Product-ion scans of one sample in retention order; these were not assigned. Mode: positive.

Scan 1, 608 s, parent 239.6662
pico m/z 225.144, int. 100
pico m/z 167.082, int. 64
pico m/z 198.113, int. 62
pico m/z 205.118, int. 62
pico m/z 204.161, int. 61
pico m/z 226.147, int. 59
pico m/z 105.067, int. 56
pico m/z 113.098, int. 56
pico m/z 218.133, int. 56
pico m/z 156.886, int. 55
pico m/z 129.056, int. 54
pico m/z 182.936, int. 54
pico m/z 189.097, int. 54
pico m/z 198.912, int. 54
pico m/z 203.071, int. 53
pico m/z 163.070, int. 52
pico m/z 177.030, int. 51
pico m/z 140.094, int. 49
pico m/z 197.934, int. 49
pico m/z 160.988, int. 46
pico m/z 186.077, int. 44
pico m/z 160.895, int. 42
pico m/z 184.087, int. 41
pico m/z 230.094, int. 39

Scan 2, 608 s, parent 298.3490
pico m/z 298.345, int. 100
pico m/z 279.222, int. 21
pico m/z 257.240, int. 20
pico m/z 275.275, int. 16
pico m/z 169.103, int. 15
pico m/z 228.106, int. 14
pico m/z 232.938, int. 13
pico m/z 231.134, int. 12
pico m/z 166.918, int. 11
pico m/z 228.238, int. 11
pico m/z 257.187, int. 11
pico m/z 227.154, int. 11
pico m/z 267.880, int. 10
pico m/z 275.913, int. 10
pico m/z 258.277, int. 10
pico m/z 283.927, int. 10
pico m/z 283.056, int. 10
pico m/z 136.932, int. 10
pico m/z 144.962, int. 10
pico m/z 145.096, int. 10
pico m/z 212.866, int. 9
pico m/z 214.923, int. 9
pico m/z 254.990, int. 9
pico m/z 258.943, int. 9
pico m/z 296.063, int. 9
pico m/z 263.061, int. 9
pico m/z 204.936, int. 8
pico m/z 296.810, int. 8
pico m/z 162.921, int. 8
pico m/z 173.135, int. 8
pico m/z 177.049, int. 8
pico m/z 209.157, int. 8
pico m/z 258.969, int. 8
pico m/z 109.098, int. 7
pico m/z 240.238, int. 7
pico m/z 149.015, int. 7

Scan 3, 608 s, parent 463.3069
pico m/z 463.301, int. 100
pico m/z 352.961, int. 12
pico m/z 377.211, int. 11
pico m/z 311.136, int. 11
pico m/z 308.121, int. 11
pico m/z 217.067, int. 10
pico m/z 243.116, int. 10
pico m/z 342.415, int. 10
pico m/z 391.018, int. 10
pico m/z 251.118, int. 10
pico m/z 411.306, int. 10
pico m/z 188.067, int. 9
pico m/z 393.202, int. 9
pico m/z 133.102, int. 9
pico m/z 358.897, int. 9
pico m/z 178.891, int. 8
pico m/z 297.129, int. 8
pico m/z 307.157, int. 8
pico m/z 329.152, int. 8
pico m/z 152.918, int. 8
pico m/z 186.085, int. 8
pico m/z 338.069, int. 8
pico m/z 337.165, int. 8
pico m/z 362.333, int. 8
pico m/z 256.231, int. 7
pico m/z 431.185, int. 7
pico m/z 319.166, int. 7
pico m/z 378.790, int. 7
pico m/z 378.194, int. 7
pico m/z 403.113, int. 7
pico m/z 422.292, int. 7
pico m/z 425.956, int. 7
pico m/z 363.242, int. 6
pico m/z 430.169, int. 6
pico m/z 288.926, int. 6
pico m/z 341.852, int. 6

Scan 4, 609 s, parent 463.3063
pico m/z 463.303, int. 100
pico m/z 440.332, int. 14
pico m/z 396.995, int. 13
pico m/z 411.314, int. 12
pico m/z 377.187, int. 11
pico m/z 417.191, int. 11
pico m/z 198.074, int. 11
pico m/z 383.125, int. 11
pico m/z 439.861, int. 10
pico m/z 324.895, int. 10
pico m/z 131.032, int. 10
pico m/z 194.930, int. 9
pico m/z 352.173, int. 9
pico m/z 123.054, int. 9
pico m/z 452.235, int. 8
pico m/z 260.913, int. 8
pico m/z 356.985, int. 8
pico m/z 318.147, int. 8
pico m/z 188.917, int. 8
pico m/z 231.173, int. 8
pico m/z 280.897, int. 8
pico m/z 318.079, int. 8
pico m/z 188.067, int. 8
pico m/z 401.130, int. 7
pico m/z 184.073, int. 7
pico m/z 218.082, int. 7
pico m/z 403.237, int. 7
pico m/z 409.927, int. 7
pico m/z 439.156, int. 7
pico m/z 155.062, int. 7
pico m/z 233.911, int. 7
pico m/z 392.227, int. 7
pico m/z 394.920, int. 6
pico m/z 451.215, int. 6
pico m/z 183.122, int. 6
pico m/z 337.158, int. 6

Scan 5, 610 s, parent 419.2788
pico m/z 419.275, int. 100
pico m/z 286.889, int. 14
pico m/z 315.826, int. 14
pico m/z 215.058, int. 13
pico m/z 215.084, int. 13
pico m/z 164.921, int. 13
pico m/z 295.197, int. 13
pico m/z 349.329, int. 12
pico m/z 294.210, int. 12
pico m/z 395.486, int. 11
pico m/z 400.939, int. 11
pico m/z 417.317, int. 11
pico m/z 107.968, int. 11
pico m/z 202.017, int. 11
pico m/z 324.959, int. 11
pico m/z 396.928, int. 11
pico m/z 297.270, int. 11
pico m/z 307.901, int. 11
pico m/z 149.105, int. 11
pico m/z 319.952, int. 11
pico m/z 362.208, int. 10
pico m/z 264.276, int. 10
pico m/z 333.169, int. 10
pico m/z 162.946, int. 10
pico m/z 337.111, int. 10
pico m/z 415.928, int. 10
pico m/z 327.223, int. 9
pico m/z 391.176, int. 9
pico m/z 401.166, int. 9
pico m/z 316.948, int. 9
pico m/z 190.056, int. 9
pico m/z 97.103, int. 9
pico m/z 171.060, int. 9
pico m/z 198.971, int. 9
pico m/z 135.008, int. 8
pico m/z 350.882, int. 8

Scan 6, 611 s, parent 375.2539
pico m/z 308.033, int. 100
pico m/z 277.897, int. 89
pico m/z 335.935, int. 89
pico m/z 285.977, int. 85
pico m/z 346.382, int. 85
pico m/z 341.326, int. 81
pico m/z 231.055, int. 78
pico m/z 355.340, int. 73
pico m/z 305.816, int. 71
pico m/z 253.939, int. 70
pico m/z 219.947, int. 67
pico m/z 356.346, int. 67
pico m/z 294.873, int. 64
pico m/z 365.419, int. 63
pico m/z 321.018, int. 62
pico m/z 357.289, int. 62
pico m/z 195.094, int. 59
pico m/z 324.923, int. 58
pico m/z 307.876, int. 56
pico m/z 310.939, int. 56
pico m/z 311.185, int. 55
pico m/z 313.203, int. 55
pico m/z 315.235, int. 55
pico m/z 331.206, int. 52
pico m/z 331.920, int. 51
pico m/z 258.911, int. 47
pico m/z 323.232, int. 47
pico m/z 181.019, int. 37
pico m/z 296.861, int. 37

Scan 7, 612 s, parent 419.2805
pico m/z 419.276, int. 100
pico m/z 287.011, int. 9
pico m/z 293.129, int. 9
pico m/z 397.928, int. 7
pico m/z 410.697, int. 7
pico m/z 365.651, int. 6
pico m/z 302.958, int. 6
pico m/z 205.084, int. 6
pico m/z 288.926, int. 6
pico m/z 111.043, int. 6
pico m/z 284.129, int. 6
pico m/z 291.288, int. 6
pico m/z 397.003, int. 6
pico m/z 299.277, int. 5
pico m/z 285.950, int. 5
pico m/z 313.196, int. 5
pico m/z 350.882, int. 5
pico m/z 390.023, int. 5
pico m/z 220.937, int. 5
pico m/z 372.829, int. 5
pico m/z 395.910, int. 5
pico m/z 397.162, int. 5
pico m/z 266.956, int. 5
pico m/z 359.207, int. 4
pico m/z 352.135, int. 4
pico m/z 329.991, int. 4
pico m/z 349.174, int. 3

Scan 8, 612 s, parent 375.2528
pico m/z 375.250, int. 100
pico m/z 220.926, int. 15
pico m/z 337.908, int. 14
pico m/z 246.935, int. 13
pico m/z 353.175, int. 13
pico m/z 340.007, int. 12
pico m/z 208.001, int. 12
pico m/z 286.142, int. 12
pico m/z 334.128, int. 12
pico m/z 189.021, int. 11
pico m/z 169.103, int. 11
pico m/z 247.930, int. 11
pico m/z 357.210, int. 10
pico m/z 339.930, int. 10
pico m/z 317.203, int. 10
pico m/z 187.072, int. 10
pico m/z 127.143, int. 10
pico m/z 221.921, int. 9
pico m/z 230.940, int. 9
pico m/z 320.070, int. 9
pico m/z 333.910, int. 9
pico m/z 366.070, int. 9
pico m/z 292.969, int. 8
pico m/z 314.893, int. 8
pico m/z 301.913, int. 8
pico m/z 296.851, int. 8
pico m/z 372.814, int. 8
pico m/z 329.196, int. 8
pico m/z 354.196, int. 7
pico m/z 314.219, int. 7
pico m/z 232.249, int. 6
pico m/z 299.194, int. 6
pico m/z 373.225, int. 6
pico m/z 336.968, int. 6
pico m/z 365.149, int. 5
pico m/z 289.830, int. 5

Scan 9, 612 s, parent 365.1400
pico m/z 365.136, int. 100
pico m/z 327.228, int. 19
pico m/z 119.959, int. 18
pico m/z 159.117, int. 15
pico m/z 250.948, int. 15
pico m/z 148.989, int. 15
pico m/z 243.106, int. 14
pico m/z 203.091, int. 14
pico m/z 235.166, int. 14
pico m/z 306.248, int. 13
pico m/z 310.052, int. 13
pico m/z 321.285, int. 13
pico m/z 153.095, int. 13
pico m/z 300.111, int. 13
pico m/z 324.271, int. 13
pico m/z 321.867, int. 12
pico m/z 280.917, int. 12
pico m/z 342.235, int. 11
pico m/z 333.161, int. 11
pico m/z 163.144, int. 11
pico m/z 322.975, int. 11
pico m/z 331.058, int. 11
pico m/z 188.914, int. 11
pico m/z 350.287, int. 11
pico m/z 349.270, int. 10
pico m/z 323.193, int. 10
pico m/z 182.909, int. 10
pico m/z 317.923, int. 10
pico m/z 325.215, int. 9
pico m/z 304.002, int. 9
pico m/z 309.187, int. 8
pico m/z 363.197, int. 8
pico m/z 324.206, int. 7
pico m/z 270.885, int. 7
pico m/z 307.866, int. 7
pico m/z 298.933, int. 7

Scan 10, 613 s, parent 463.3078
pico m/z 463.302, int. 100
pico m/z 347.030, int. 8
pico m/z 384.228, int. 7
pico m/z 158.932, int. 7
pico m/z 400.054, int. 7
pico m/z 127.035, int. 6
pico m/z 409.182, int. 6
pico m/z 255.114, int. 6
pico m/z 434.908, int. 5
pico m/z 287.993, int. 5
pico m/z 370.125, int. 5
pico m/z 300.059, int. 5
pico m/z 347.134, int. 5
pico m/z 389.096, int. 5
pico m/z 452.865, int. 5
pico m/z 198.971, int. 5
pico m/z 431.507, int. 5
pico m/z 350.953, int. 5
pico m/z 337.162, int. 5
pico m/z 377.872, int. 5
pico m/z 185.093, int. 5
pico m/z 389.375, int. 5
pico m/z 397.182, int. 4
pico m/z 461.149, int. 4
pico m/z 230.955, int. 4
pico m/z 288.855, int. 4
pico m/z 343.233, int. 4
pico m/z 357.143, int. 4
pico m/z 438.847, int. 4
pico m/z 139.033, int. 4
pico m/z 273.120, int. 4
pico m/z 296.800, int. 4
pico m/z 348.872, int. 4
pico m/z 278.983, int. 4
pico m/z 356.725, int. 4
pico m/z 377.985, int. 4

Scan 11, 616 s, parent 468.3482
pico m/z 425.301, int. 100
pico m/z 468.342, int. 42
pico m/z 327.322, int. 27
pico m/z 426.295, int. 26
pico m/z 173.025, int. 24
pico m/z 167.183, int. 23
pico m/z 259.055, int. 23
pico m/z 450.331, int. 23
pico m/z 98.989, int. 22
pico m/z 286.886, int. 20
pico m/z 219.142, int. 18
pico m/z 323.232, int. 18
pico m/z 182.159, int. 18
pico m/z 298.857, int. 18
pico m/z 404.065, int. 16
pico m/z 353.216, int. 16
pico m/z 384.213, int. 15
pico m/z 325.214, int. 15
pico m/z 384.868, int. 15
pico m/z 173.127, int. 14
pico m/z 201.122, int. 14
pico m/z 408.297, int. 14
pico m/z 115.006, int. 13
pico m/z 277.161, int. 13
pico m/z 289.741, int. 13
pico m/z 398.766, int. 13
pico m/z 375.158, int. 12
pico m/z 294.316, int. 12
pico m/z 350.878, int. 12
pico m/z 233.041, int. 12
pico m/z 328.853, int. 12
pico m/z 143.027, int. 12
pico m/z 289.796, int. 12
pico m/z 342.854, int. 12
pico m/z 452.252, int. 12
pico m/z 271.147, int. 11

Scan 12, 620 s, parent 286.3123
pico m/z 286.311, int. 100
pico m/z 163.149, int. 21
pico m/z 276.105, int. 16
pico m/z 200.152, int. 15
pico m/z 204.184, int. 14
pico m/z 245.131, int. 14
pico m/z 262.148, int. 13
pico m/z 226.088, int. 13
pico m/z 240.954, int. 13
pico m/z 149.130, int. 12
pico m/z 256.107, int. 12
pico m/z 131.085, int. 12
pico m/z 197.134, int. 12
pico m/z 213.133, int. 12
pico m/z 239.200, int. 12
pico m/z 271.849, int. 12
pico m/z 158.929, int. 11
pico m/z 260.151, int. 11
pico m/z 234.941, int. 11
pico m/z 269.228, int. 11
pico m/z 270.921, int. 11
pico m/z 206.926, int. 10
pico m/z 163.119, int. 10
pico m/z 232.947, int. 10
pico m/z 270.227, int. 10
pico m/z 210.136, int. 9
pico m/z 239.178, int. 9
pico m/z 260.238, int. 9
pico m/z 284.333, int. 9
pico m/z 147.117, int. 9
pico m/z 143.080, int. 8
pico m/z 206.025, int. 8
pico m/z 216.895, int. 8
pico m/z 193.125, int. 8
pico m/z 277.880, int. 8
pico m/z 187.146, int. 7

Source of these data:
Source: Actinomyces naeslundii
MS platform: maXis
Study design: Oral bacterial isolate Actinomyces naeslundii was grown anaerobically in SHI medium and sampled at several time points to profile secreted peptidic small molecules by LC-MS/MS. The design compares extracts at different growth times, with two replicates each.
Material: bacterial culture extract
Time: 5 h
Medium: SHI medium
Project: Actinomyces naeslundi oral isolate
Tags: oral bacteria lcms
